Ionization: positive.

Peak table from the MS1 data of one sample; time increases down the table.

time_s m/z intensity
415 159.962 1.8e1
416 110.017 3.0e1
416 139.987 1.3e1
417 169.978 1.9e1
417 143.958 1.3e1
418 186.954 5.1e1
418 112.013 3.2e1
418 115.963 1.4e1
419 114.968 1.4e1
419 145.933 1.3e1
420 186.956 5.3e1
420 599.289 2.5e1
421 497.133 1.5e1
421 156.968 1.2e1
422 139.982 1.1e1
422 182.965 1.0e1
422 143.953 1.0e1
423 169.972 1.7e1
424 110.017 1.9e1
424 332.079 5.1e1
424 111.981 2.6e1
425 114.969 1.1e1
425 128.950 6.6e1
426 141.959 4.7e1
426 110.020 1.9e1
426 112.956 1.8e1
426 529.135 1.2e1
428 307.083 2.3e1
428 384.157 1.3e1
428 195.136 6.7e1
428 710.355 6.3e1
428 145.932 2.0e1
428 135.111 1.0e1
429 213.142 1.3e1
430 352.224 4.8e1
430 385.145 2.9e1
430 186.954 4.9e1
430 177.128 1.6e1
430 557.151 1.3e1
431 266.060 5.3e1
431 497.137 2.1e1
432 711.363 4.0e1
432 294.209 3.3e1
432 383.154 3.6e1
432 171.992 1.6e1
432 384.141 9.2e0
433 186.958 5.1e1
434 112.956 1.7e1
435 115.963 2.5e1
435 102.009 8.8e0
436 111.982 2.3e1
437 156.962 1.0e1
438 186.956 6.5e1
438 112.014 3.2e1
438 157.999 1.3e1
438 126.953 1.0e1
439 182.976 1.2e1
439 143.958 1.1e1
439 331.080 1.1e1
439 159.959 1.0e1
440 128.951 6.1e1
440 171.991 1.7e1
441 169.978 1.8e1
442 171.991 1.7e1
442 112.517 1.0e1
444 159.962 1.3e1
444 184.986 1.3e1
444 156.968 1.2e1
445 145.932 1.9e1
445 110.017 2.7e1
445 114.968 1.7e1
446 401.172 1.5e1
446 111.979 2.0e1
447 111.518 1.6e1
448 117.933 1.0e1
450 145.925 1.3e1
451 100.509 1.5e1
451 139.980 1.3e1
451 258.885 1.1e1
451 112.015 3.8e1
451 169.973 1.6e1
452 165.126 2.9e1
452 100.506 1.7e1
452 159.966 1.6e1
452 323.081 2.5e1
453 142.972 9.2e0
454 149.129 4.2e1
454 362.290 3.2e1
454 158.000 1.7e1
454 154.990 1.0e1
454 296.229 3.7e1
454 386.176 1.7e1
454 171.990 1.4e1
455 211.128 9.1e0
455 366.150 6.0e1
455 186.956 4.5e1
456 389.161 1.7e1
456 307.086 6.7e1
456 177.123 2.6e1
456 135.114 1.3e1
457 266.062 5.7e1
457 139.986 1.8e1
457 167.139 1.2e1
457 100.007 1.0e1
457 117.934 1.2e1
458 387.168 3.7e1
458 159.115 2.8e1
459 717.404 2.5e1
459 388.161 9.1e0
459 601.322 3.2e1
459 133.099 2.5e1
459 121.102 1.3e1
460 115.961 1.5e1
460 105.072 1.3e1
461 111.983 2.8e1
461 119.087 2.7e1
461 112.964 1.6e1
462 143.959 1.0e1
463 271.081 5.2e1
463 137.129 2.4e1
463 485.232 2.3e1
463 111.516 1.1e1
463 162.133 2.9e1
464 237.143 4.4e1
464 137.133 2.0e1
464 157.996 1.5e1
467 169.979 1.6e1
468 111.979 2.6e1
468 154.990 1.5e1
469 128.950 6.4e1
470 112.951 1.3e1
470 143.964 1.3e1
471 145.927 2.0e1
473 115.964 1.9e1
473 114.962 9.1e0
475 567.314 6.4e1
476 638.229 4.7e1
476 100.510 1.4e1
476 128.951 7.1e1
477 257.226 2.7e1
478 531.292 3.0e1
479 110.015 2.8e1
480 100.506 2.4e1
480 550.300 5.3e1
480 568.313 1.8e1
480 111.518 1.4e1
480 102.015 9.1e0
481 301.252 3.2e1
481 111.981 2.5e1
482 186.957 4.9e1
483 114.965 1.0e1
483 236.933 1.1e1
483 131.976 8.3e0
484 114.968 1.8e1
485 159.963 1.4e1
485 141.955 4.6e1
485 169.979 2.5e1
485 115.964 2.4e1
486 241.880 1.8e1
486 100.509 1.4e1
486 145.935 1.3e1
487 142.964 8.3e0
488 549.304 1.2e1
488 143.956 1.6e1
489 169.976 2.5e1
489 113.012 9.1e0
489 112.959 2.1e1
490 186.959 5.7e1
490 141.958 5.0e1
490 154.990 1.8e1
493 126.960 1.4e1
493 158.000 1.8e1
494 139.989 2.3e1
494 112.950 2.2e1
494 115.965 1.8e1
494 258.879 1.2e1
495 171.992 1.9e1
495 154.990 1.6e1
497 139.991 1.5e1
497 236.936 9.3e0
497 143.068 8.7e0
498 115.962 1.9e1
498 157.083 1.4e1
499 128.951 6.6e1
499 145.929 1.5e1
499 110.016 2.7e1
499 184.977 1.4e1
501 228.193 2.4e1
501 169.980 1.9e1
501 117.965 1.1e1
503 117.936 9.1e0
504 141.957 5.1e1
504 169.974 2.1e1
505 126.956 9.1e0
505 112.956 1.5e1
506 353.232 9.1e0
506 115.967 1.8e1
506 145.930 1.7e1
506 143.962 1.6e1
506 156.969 1.0e1
507 241.883 1.4e1
507 112.518 1.0e1
508 112.014 4.7e1
508 130.004 1.1e1
510 258.884 1.2e1
510 154.986 1.6e1
511 156.962 1.2e1
512 115.962 1.6e1
512 157.081 1.1e1
512 110.017 3.0e1
512 169.980 1.9e1
512 111.516 1.4e1
512 182.965 1.3e1
513 128.951 6.4e1
514 112.014 5.4e1
514 112.959 1.6e1
514 303.882 1.1e1
518 114.978 8.5e0
518 184.980 1.5e1
519 113.014 1.3e1
520 158.002 1.5e1
520 112.513 9.1e0
521 156.964 2.0e1
522 149.951 1.1e1
522 169.974 1.9e1
522 241.880 1.9e1
522 157.086 1.1e1
523 169.979 2.3e1
525 145.932 2.0e1
525 303.888 1.3e1
525 186.954 5.5e1
526 156.976 1.8e1
528 187.951 9.1e0
529 115.965 2.0e1
530 140.990 1.0e1
530 141.957 4.0e1
530 303.895 9.3e0
531 159.969 1.3e1
532 169.974 1.6e1
532 241.884 1.4e1
534 110.018 2.7e1
534 139.984 2.2e1
534 156.968 1.4e1
534 113.014 1.3e1
535 141.961 4.9e1
535 143.956 2.4e1
535 112.516 8.1e0
535 186.958 6.0e1
535 184.985 1.3e1
535 117.958 9.3e0
536 128.952 5.8e1
536 258.881 1.3e1
537 111.982 2.3e1
539 113.964 6.7e1
539 117.932 9.1e0
540 100.508 2.5e1
540 241.879 1.7e1
540 126.965 1.1e1
541 112.962 1.5e1
541 184.976 1.5e1
541 128.948 4.7e1
541 182.967 1.1e1
542 130.969 4.4e1
542 113.012 1.1e1
543 141.958 5.0e1
543 404.206 4.6e1
543 115.965 1.8e1
544 112.015 4.8e1
544 795.328 3.0e1
544 169.975 2.2e1
544 171.992 1.4e1
544 110.016 3.6e1
545 121.065 4.2e1
545 187.954 9.1e0
545 433.241 4.5e1
545 267.120 3.5e1
545 154.987 1.4e1
546 405.204 1.3e1
546 466.220 3.4e1
547 258.879 1.2e1
548 281.099 1.7e1
548 410.159 5.4e1
548 182.980 9.3e0
549 186.959 5.3e1
549 112.960 2.3e1
549 121.062 4.1e1
550 105.069 6.0e1
551 790.378 1.4e1
552 141.961 4.2e1
552 171.994 1.6e1
553 241.878 1.8e1
553 140.987 1.4e1
553 111.517 2.1e1
554 156.966 9.1e0
554 102.034 8.8e0
555 130.963 5.3e1
555 112.956 2.7e1
556 141.958 4.2e1
556 100.014 1.2e1
556 130.007 9.1e0
557 159.963 1.7e1
558 184.961 1.0e1
558 115.963 1.9e1
559 184.984 1.4e1
559 141.961 4.2e1
560 112.516 1.0e1
560 156.990 1.0e1
560 114.972 1.3e1
561 158.001 1.5e1
562 115.965 2.1e1
563 130.966 5.6e1
563 101.071 1.2e1
563 387.181 1.0e1
563 303.886 9.1e0
564 128.950 6.0e1
565 111.983 2.8e1
565 117.963 1.2e1
566 186.953 5.1e1
570 141.960 4.7e1
570 139.986 2.8e1
571 172.971 9.2e0
572 154.984 1.8e1
572 112.956 1.6e1
572 113.013 1.2e1
573 169.975 1.6e1
573 157.998 1.2e1
574 128.953 5.2e1
574 184.986 1.5e1
575 156.964 1.0e1
577 111.982 2.8e1
577 111.520 2.2e1
578 186.956 5.4e1
578 114.969 8.9e0
579 158.010 1.6e1
579 142.977 1.2e1
579 145.933 1.4e1
580 115.971 1.9e1
580 165.981 1.0e1
580 114.967 9.1e0
581 112.013 5.2e1
581 143.959 2.4e1
581 184.981 1.7e1
581 111.515 1.3e1
581 157.080 9.9e0
582 130.964 4.2e1
582 149.952 9.1e0
583 156.973 1.6e1
583 140.998 8.8e0
584 141.961 5.4e1
584 115.962 2.3e1
584 144.979 9.1e0
586 143.966 1.8e1
586 112.957 1.5e1
587 258.889 1.1e1
588 139.988 2.4e1
588 241.886 2.0e1
588 171.991 1.2e1
588 101.078 1.2e1
588 156.967 1.6e1
591 112.959 1.4e1
591 100.010 1.2e1
592 186.960 5.1e1
593 241.882 2.2e1
593 158.007 1.5e1
594 172.980 8.8e0
596 186.955 4.0e1
596 115.966 2.8e1
597 128.951 4.9e1
598 112.959 9.2e0
599 115.961 1.5e1
601 110.017 3.7e1
602 111.517 2.5e1
602 415.205 1.4e1
603 141.959 4.3e1
603 113.963 6.3e1
603 186.958 4.9e1
604 143.959 2.3e1
604 184.981 1.8e1
604 111.982 1.8e1
605 415.211 1.7e1
605 115.960 1.8e1
606 159.967 1.7e1
606 337.230 3.2e1
606 258.890 1.4e1
606 112.515 1.2e1
607 141.958 4.5e1
608 102.031 9.1e0
609 130.966 3.7e1
609 140.997 1.6e1
609 171.990 1.1e1
611 128.948 4.4e1
611 145.938 1.7e1
611 112.958 1.4e1
612 694.393 2.1e1
612 112.513 1.1e1
613 700.347 3.1e1
613 126.955 1.1e1
614 139.989 2.9e1
614 354.282 1.4e1
614 191.185 1.1e1
